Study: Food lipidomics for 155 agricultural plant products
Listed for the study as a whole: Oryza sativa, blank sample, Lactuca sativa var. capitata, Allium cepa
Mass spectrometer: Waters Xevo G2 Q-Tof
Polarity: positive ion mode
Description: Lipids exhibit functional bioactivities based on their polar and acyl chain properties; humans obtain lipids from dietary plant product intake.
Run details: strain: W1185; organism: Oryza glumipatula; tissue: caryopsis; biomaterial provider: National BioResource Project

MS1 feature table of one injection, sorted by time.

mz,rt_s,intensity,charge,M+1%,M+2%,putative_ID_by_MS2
265.154,15,4.2e3,-,-,-,
173.079,15,6.2e3,-,-,-,
279.160,15,3.9e3,-,-,-,
301.142,15,3.5e3,-,-,-,
151.097,16,1.1e4,1,4,11,
195.124,16,8.6e3,-,-,-,
157.085,16,8.1e3,1,12,-,
129.053,16,5.3e3,-,-,-,
130.160,16,4.1e3,-,-,-,
225.112,16,3.5e3,1,12,-,
149.024,16,2.8e3,-,-,-,
170.084,16,2.7e3,-,-,-,
136.063,16,2.4e3,-,-,-,
365.105,17,2.2e3,-,-,-,
211.095,17,2.2e3,-,-,-,
311.054,17,2.2e3,-,-,-,
135.103,17,2.0e3,-,-,-,
183.103,18,4.3e3,1,10,-,
251.184,18,3.0e3,-,-,-,
193.144,18,2.8e3,-,-,-,
268.106,19,2.5e3,-,-,-,
579.152,19,2.5e3,-,-,-,
155.108,19,2.2e3,-,-,-,
197.119,20,3.4e3,-,-,-,
171.150,21,5.5e3,-,-,-,
163.134,21,3.3e3,-,-,-,
227.130,21,3.0e3,1,22,-,
213.114,21,1.9e3,-,-,-,
244.192,23,2.4e3,-,-,-,
226.181,24,2.5e3,-,-,-,
205.145,26,3.7e3,-,-,-,
211.137,26,2.1e3,-,-,-,
228.197,27,1.6e4,1,16,-,
279.160,28,2.6e3,-,-,-,
183.101,29,2.2e3,-,-,-,
279.158,31,2.5e3,-,-,-,
255.161,33,2.0e3,-,-,-,
249.207,34,2.4e3,1,21,-,
183.103,34,2.1e3,-,-,-,
146.982,38,1.9e3,-,-,-,
227.129,38,2.9e3,-,-,-,
279.161,39,2.0e3,-,-,-,
211.134,41,2.3e3,-,-,-,
279.160,43,2.8e3,-,-,-,
144.984,50,4.5e3,-,-,-,
183.102,53,2.3e3,-,-,-,
183.102,57,2.5e3,-,-,-,
183.106,58,2.2e3,-,-,-,
228.197,58,2.0e3,-,-,-,
211.134,62,2.4e3,-,-,-,
149.931,69,2.0e3,-,-,-,
316.284,75,2.9e3,-,-,-,
316.284,76,2.7e3,-,-,-,
267.171,77,2.5e3,-,-,-,
298.275,78,4.5e3,-,-,-,
259.191,78,2.1e3,-,-,-,
205.087,79,4.0e3,-,-,-,
279.159,79,1.2e4,1,20,-,
149.024,80,7.3e3,1,11,-,
468.308,82,3.2e4,1,25,-,
518.323,83,1.5e4,1,27,6,LPC 18:3; C26H48NO7P [M+H]+
269.248,86,2.0e3,-,-,-,
277.216,88,3.7e3,-,-,-,
183.103,88,2.0e3,-,-,-,
318.300,91,1.7e4,1,21,1,
279.231,91,1.4e4,1,21,-,
295.226,92,6.5e3,-,-,-,
319.226,92,2.3e3,-,-,-,
281.245,95,3.5e3,1,24,-,
701.368,100,5.4e3,-,-,-,
696.415,101,5.0e3,1,37,-,
520.338,102,4.3e5,1,29,7,LPC 18:2; C26H50NO7P [M+H]+
542.319,102,1.2e4,1,29,-,
1039.666,102,3.8e3,-,-,-,
558.295,102,3.2e3,1,30,-,
302.305,103,4.0e3,-,-,-,
478.291,105,3.2e4,1,26,-,LPE 18:2; C23H44NO7P [M+H]+
500.272,105,3.0e3,-,-,-,
955.572,105,2.3e3,-,-,-,
279.231,107,1.4e4,1,20,-,
297.242,109,1.5e4,1,27,-,
319.221,109,3.6e3,-,-,-,
355.284,111,2.1e3,-,-,-,
504.321,112,1.3e4,1,32,-,
672.413,113,3.9e3,-,-,-,
535.367,113,2.6e3,-,-,-,
496.338,114,6.4e5,1,27,5,LPC 16:0; C24H50NO7P [M+H]+
518.322,115,1.0e4,1,35,-,C24H50NNaO7P+
311.293,115,1.9e3,-,-,-,
534.362,117,1.1e4,-,-,-,
539.318,117,7.6e3,1,25,-,
555.291,117,3.8e3,-,-,-,
355.281,117,3.4e3,-,-,-,
454.291,118,2.9e4,1,14,-,LPE 16:0; C21H44NO7P [M+H]+
522.354,122,1.4e5,1,32,6,LPC 18:1; C26H52NO7P [M+H]+
544.336,122,4.7e3,1,29,-,
353.266,123,2.6e3,-,-,-,
370.293,123,2.4e3,-,-,-,
480.306,124,5.9e3,1,30,-,
281.249,124,2.5e3,-,-,-,
510.362,125,6.8e4,1,26,5,
531.290,125,6.8e3,1,19,-,
401.288,125,4.2e3,-,-,-,
299.259,125,2.6e3,-,-,-,
515.318,127,2.2e4,1,25,-,
336.325,128,1.2e4,-,-,-,
324.290,129,6.9e3,-,-,-,
228.196,129,4.5e3,-,-,-,
331.283,129,2.8e3,-,-,-,
566.379,131,5.5e5,1,30,6,
588.362,131,1.2e4,1,30,-,
352.320,133,9.6e3,1,24,-,
536.379,133,2.9e3,1,21,-,
541.335,135,2.5e3,1,33,-,
211.132,138,2.0e3,-,-,-,
372.310,140,3.7e4,1,23,-,
377.266,140,3.4e4,1,21,-,
355.284,140,2.7e4,1,26,-,
263.237,140,1.1e4,-,-,-,
337.271,140,8.4e3,-,-,-,
393.240,140,5.7e3,-,-,-,
524.369,145,4.1e4,1,30,6,LPC 18:0; C26H54NO7P [M+H]+
256.263,146,1.6e4,-,-,-,
326.304,148,3.3e3,1,23,-,
354.336,151,5.7e3,-,-,-,
336.326,151,2.0e3,-,-,-,
369.240,153,2.4e3,-,-,-,
282.279,154,3.4e4,1,21,2,
353.265,154,1.7e4,1,21,-,
331.284,154,1.2e4,-,-,-,
313.272,154,3.8e3,-,-,-,
337.293,154,2.1e3,-,-,-,
683.539,155,3.6e3,1,55,-,
352.319,156,1.9e3,-,-,-,
538.394,156,7.1e3,1,30,6,
543.350,156,4.8e3,-,-,-,
227.128,157,2.7e3,-,-,-,
357.300,160,1.0e4,1,23,6,
379.282,161,1.3e4,1,25,-,
374.325,161,7.7e3,-,-,-,
339.288,161,2.9e3,1,34,-,
395.256,161,2.8e3,1,16,-,
183.102,164,2.2e3,-,-,-,
227.129,164,2.8e3,-,-,-,
188.960,165,2.2e3,-,-,-,
170.129,165,2.0e3,-,-,-,
298.273,165,7.0e3,-,-,-,
147.932,165,3.3e3,-,-,-,
149.932,165,3.0e3,-,-,-,
444.380,166,1.4e4,-,-,-,
175.149,166,2.5e3,-,-,-,
228.197,167,6.4e4,1,13,-,
173.134,167,1.1e4,1,16,-,
408.308,167,8.6e3,1,25,-,
209.156,167,7.0e3,-,-,-,
244.191,167,7.0e3,1,7,-,
226.182,167,5.5e3,-,-,-,
270.245,167,4.4e3,-,-,-,
211.170,167,4.0e3,-,-,-,
191.144,167,3.8e3,-,-,-,
163.148,167,3.8e3,-,-,-,
193.159,167,3.6e3,-,-,-,
209.178,167,3.2e3,-,-,-,
198.188,167,2.9e3,-,-,-,
424.280,168,2.8e3,-,-,-,
384.347,170,1.9e3,-,-,-,
552.405,173,2.1e3,1,41,-,
417.368,175,2.8e3,-,-,-,
228.196,176,3.6e4,1,13,-,
244.191,176,1.3e4,1,20,-,
408.309,176,6.0e3,-,-,-,
444.378,176,4.5e3,-,-,-,
173.133,176,4.0e3,-,-,-,
209.155,176,3.8e3,-,-,-,
211.170,176,2.8e3,-,-,-,
424.284,176,2.8e3,1,30,-,
181.158,176,2.7e3,-,-,-,
198.186,176,2.5e3,-,-,-,
163.149,176,2.4e3,-,-,-,
287.222,176,2.2e3,-,-,-,
284.294,177,3.4e4,1,21,-,
439.320,180,2.8e3,1,31,-,
310.310,181,4.0e3,1,20,-,
229.178,182,2.2e3,-,-,-,
418.354,182,3.2e3,1,24,-,
423.309,182,2.6e3,1,27,-,
381.296,183,5.4e3,1,15,-,
359.313,183,2.9e3,-,-,-,
211.134,184,2.0e3,-,-,-,
418.347,184,2.0e3,-,-,-,
147.932,186,2.4e3,-,-,-,
183.098,186,2.3e3,-,-,-,
425.305,187,5.2e3,1,27,-,
336.324,190,3.2e3,-,-,-,
798.582,192,5.2e3,1,59,-,
311.295,192,3.6e3,-,-,-,
803.547,192,3.1e3,1,44,31,
436.340,192,2.6e3,1,27,-,
391.284,193,1.5e5,1,27,4,
149.024,193,1.1e4,1,9,-,
413.266,193,1.1e4,-,-,-,
279.160,193,8.8e3,1,19,-,
429.239,193,4.8e3,1,20,10,
449.338,193,4.3e3,-,-,-,
167.035,193,3.9e3,-,-,-,
803.537,193,2.8e3,-,-,-,
427.357,195,3.3e3,-,-,-,
371.315,196,8.8e3,1,30,-,
597.414,196,2.5e3,-,-,-,
601.425,198,3.3e3,1,44,-,
407.366,199,3.5e3,-,-,-,
429.373,201,4.4e3,1,27,-,
580.456,202,8.0e3,1,33,11,
585.414,202,7.4e3,1,31,-,
383.368,202,2.3e3,-,-,-,
169.087,202,2.3e3,-,-,-,
592.457,204,7.1e3,-,-,-,
597.413,205,6.3e3,1,34,9,
170.126,205,2.1e3,-,-,-,
369.383,205,2.5e3,-,-,-,
338.342,207,2.6e5,1,25,3,
360.324,207,1.0e4,-,-,-,
594.469,210,2.3e4,-,-,-,C35H64NO6+
599.426,210,1.1e4,-,-,-,
615.399,210,2.0e3,-,-,-,
419.315,214,3.6e4,1,30,7,
410.317,214,2.6e4,1,32,-,
409.309,214,8.6e3,-,-,-,
519.222,214,6.1e3,-,-,-,
228.194,214,2.0e3,-,-,-,
441.297,216,2.6e3,1,22,-,
425.373,216,2.0e3,-,-,-,
416.373,217,2.4e3,1,31,-,
399.346,217,9.6e3,1,24,-,
850.539,219,3.9e3,-,-,-,
433.329,220,3.1e3,-,-,-,
579.495,222,5.3e3,1,49,-,
608.462,222,5.1e3,-,-,-,
424.332,224,7.0e3,1,33,-,
566.415,225,4.8e3,1,37,11,
423.325,225,3.5e3,-,-,-,
716.521,226,2.3e3,-,-,-,
595.435,227,2.0e3,-,-,-,
633.451,228,1.9e3,-,-,-,
431.351,228,3.1e3,1,29,-,
340.358,229,6.4e3,-,-,-,
956.629,229,4.4e3,1,54,-,
961.583,229,3.5e3,-,-,-,
366.372,229,4.7e3,-,-,-,
858.514,229,2.6e3,-,-,-,
852.555,231,4.2e4,1,48,13,PI 34:2; C43H79O13P [M+NH4]+
780.550,231,3.7e4,1,58,13,PC 36:5; C44H78NO8P [M+H]+
835.530,231,9.4e3,1,56,-,
622.485,231,5.9e3,1,31,-,
575.503,231,3.2e3,1,41,-,
650.535,231,2.6e3,1,33,-,
742.533,231,2.5e3,1,35,-,
730.535,232,1.9e4,1,42,-,PC 32:2; C40H76NO8P [M+H]+
427.377,235,3.3e4,1,34,-,
444.403,235,1.3e4,1,35,-,C26H54NO4+
764.539,236,1.2e4,1,41,-,PG 34:2; C40H75O10P [M+NH4]+
485.429,236,2.9e3,-,-,-,
447.342,236,2.2e3,-,-,-,
747.517,237,2.0e3,1,46,-,
937.585,238,3.3e3,-,-,-,
591.496,239,2.5e3,1,37,-,
723.516,240,5.1e3,-,-,-,
756.551,241,3.1e4,1,47,14,PC 34:3; C42H78NO8P [M+H]+
958.642,241,8.4e3,1,55,18,
963.600,241,5.7e3,1,61,21,
782.566,243,3.7e5,1,48,14,
854.572,243,8.7e3,1,53,-,
804.550,243,8.4e3,1,47,-,
840.627,243,3.5e3,1,48,-,
744.552,245,3.2e3,-,-,-,
714.506,245,2.7e3,-,-,-,
794.575,246,5.8e3,-,-,-,
799.533,246,2.7e3,-,-,-,
732.552,247,2.1e4,1,50,7,
762.507,247,3.4e3,-,-,-,
741.525,248,1.7e4,1,23,-,
650.532,248,4.1e3,1,53,-,
227.129,248,2.1e3,-,-,-,
169.087,248,2.0e3,-,-,-,
786.569,250,6.2e3,1,59,-,
633.449,250,2.7e3,-,-,-,
934.642,251,2.0e4,1,58,-,
939.597,251,1.4e4,1,56,-,
758.566,253,5.6e5,1,47,13,C42H80NO8P [M+H]+
780.546,255,1.4e4,1,38,-,
399.361,255,6.7e3,-,-,-,
816.617,255,5.3e3,-,-,-,
960.653,256,4.7e3,-,-,-,
411.362,257,5.7e3,-,-,-,
842.639,257,4.6e3,-,-,-,
784.582,258,6.3e5,1,47,14,
806.563,258,1.0e4,1,46,-,
716.519,260,9.0e4,1,46,11,PE 34:2; C39H74NO8P [M+H]+
796.587,260,1.4e4,-,-,-,
626.534,260,3.3e3,1,34,-,
746.568,260,2.6e3,-,-,-,
801.546,261,3.7e3,-,-,-,
742.537,263,3.2e4,1,46,10,PE 36:3; C41H76NO8P [M+H]+
734.567,265,1.8e4,-,-,-,
413.377,265,1.2e4,-,-,-,
772.589,266,4.0e4,1,51,15,
777.547,266,1.2e4,1,50,14,
630.508,266,3.0e3,-,-,-,
409.383,268,2.7e3,-,-,-,
427.385,268,2.6e3,-,-,-,
760.583,270,5.8e5,1,46,13,PC 34:1; C42H82NO8P [M+H]+
782.565,270,1.3e4,1,55,-,C42H82NNaO8P+
818.635,270,5.7e3,1,52,-,
798.539,270,3.1e3,-,-,-,
771.560,270,2.2e3,-,-,-,
444.420,273,3.4e3,-,-,-,
536.166,273,2.2e3,-,-,-,
786.599,275,3.3e5,1,50,16,C44H85NO8P+
718.536,275,2.1e4,1,43,-,PE 34:1; C39H76NO8P [M+H]+
808.577,275,7.4e3,1,49,15,
844.653,275,4.0e3,-,-,-,
748.590,279,1.7e4,1,44,14,
753.549,279,5.2e3,-,-,-,
798.608,279,3.1e3,-,-,-,
769.517,279,2.5e3,-,-,-,
744.550,280,8.4e3,1,44,-,
770.611,281,3.3e4,1,53,15,C44H83NO9 [M+H]+
793.597,281,4.5e3,1,25,-,
752.606,281,2.1e3,-,-,-,
632.524,283,3.0e4,1,54,10,DG 36:5; C39H66O5 [M+NH4]+
774.609,284,6.9e3,-,-,-,
637.478,284,4.4e3,1,35,-,
653.459,284,2.6e3,1,28,-,
587.465,286,2.7e3,1,38,-,
582.508,287,1.1e4,1,37,6,
540.535,287,3.1e3,1,35,-,
561.488,288,2.3e3,-,-,-,
578.514,289,2.0e3,-,-,-,
537.534,290,7.3e4,1,39,7,
595.587,290,5.9e3,1,47,-,
762.595,290,2.6e3,-,-,-,
559.517,290,2.0e3,-,-,-,
800.622,294,3.8e3,1,39,12,
786.609,294,2.9e3,-,-,-,
195.067,294,2.8e3,-,-,-,
409.382,295,8.7e4,1,36,5,C30H49+
191.180,295,4.5e3,-,-,-,
203.181,295,3.5e3,-,-,-,
603.439,296,4.0e3,-,-,-,
608.524,297,3.4e4,1,46,6,
788.614,297,1.5e4,1,52,-,PC 36:1; C44H86NO8P [M+H]+
613.480,297,4.1e3,-,-,-,
816.654,300,8.5e3,-,-,-,
634.540,301,2.3e5,1,44,12,
639.495,301,2.3e4,1,40,9,
655.468,301,1.1e4,1,42,20,
675.568,301,5.4e3,-,-,-,
648.553,301,3.9e3,1,61,15,
662.568,301,3.8e3,1,42,-,
617.513,304,4.7e3,1,50,-,
599.501,304,4.7e3,-,-,-,
383.367,306,1.7e4,1,40,-,
1195.881,306,3.0e3,-,-,-,
537.489,306,2.6e3,1,18,-,
423.398,307,7.9e4,1,37,6,
584.525,307,5.8e3,-,-,-,
776.625,307,5.3e3,1,44,-,
203.180,307,3.3e3,-,-,-,
814.632,307,2.2e3,1,58,-,
409.382,308,3.9e4,1,31,5,
799.646,308,2.7e3,1,29,-,
191.180,308,2.6e3,-,-,-,
392.288,308,2.5e3,-,-,-,
299.271,308,2.5e3,-,-,-,
544.509,310,5.2e3,-,-,-,
680.480,314,1.8e4,-,-,-,C42H67NO4P+
663.453,314,1.8e4,1,43,-,C42H64O4P+
721.502,314,3.5e3,-,-,-,
610.540,315,3.9e5,1,40,10,DG 34:2; C37H68O5 [M+NH4]+
615.495,315,2.6e4,1,41,-,
631.469,315,1.1e4,1,44,-,C37H68KO5+
651.567,315,8.3e3,1,48,-,
397.382,315,8.1e3,1,25,-,
579.442,315,7.4e3,1,37,-,
624.558,315,5.2e3,1,36,-,
313.275,315,4.8e3,-,-,-,
593.510,315,4.5e3,-,-,-,
337.273,315,2.2e3,-,-,-,
565.566,319,5.1e4,1,38,-,
575.503,319,1.6e4,-,-,-,
591.440,319,2.1e3,-,-,-,
636.556,321,3.2e5,1,45,10,DG 36:3; C39H70O5 [M+NH4]+
641.511,321,1.9e4,1,40,11,
657.487,321,1.1e4,1,35,13,
677.581,321,8.5e3,-,-,-,
619.531,321,4.5e3,1,38,-,
664.585,321,2.8e3,-,-,-,
576.493,321,2.1e3,-,-,-,
423.399,323,2.3e4,1,29,-,
654.600,323,4.2e3,1,37,-,
